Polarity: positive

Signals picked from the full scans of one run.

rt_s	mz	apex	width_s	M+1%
672	188.986	2.3e0	5	-
672	113.017	2.0e1	10	-
672	102.015	6.1e0	4	-
672	410.788	4.1e0	4	-
673	112.519	1.8e1	12	-
673	139.987	3.2e1	3	-
673	245.875	8.1e0	4	-
673	112.088	3.0e0	5	-
674	102.130	5.1e0	6	-
674	140.966	3.5e0	3	-
674	102.510	2.0e0	4	-
675	111.983	1.4e1	5	-
675	337.280	6.1e0	5	-
676	111.519	2.6e1	6	-
676	143.961	2.5e1	31	-
676	100.016	9.1e0	8	-
676	110.515	4.1e0	6	-
677	241.883	2.0e1	4	-
677	163.999	5.1e0	3	-
677	497.322	3.0e0	3	-
677	109.986	2.0e0	6	-
677	158.003	9.1e0	7	-
677	114.976	8.1e0	8	-
677	105.970	3.0e0	3	-
677	528.212	3.0e0	3	-
678	487.243	2.8e1	6	-
678	115.966	2.0e1	6	-
678	169.977	1.2e1	8	-
678	102.094	5.1e0	7	-
678	333.247	2.9e1	4	-
678	391.791	3.0e0	5	-
679	113.017	1.8e1	16	-
679	633.212	1.0e1	4	-
680	130.969	3.1e1	25	-
680	182.191	4.1e0	4	-
680	154.990	2.2e1	8	-
680	144.985	1.1e1	4	-
680	412.204	5.1e0	8	-
680	127.964	3.0e0	5	-
681	580.270	1.0e1	3	-
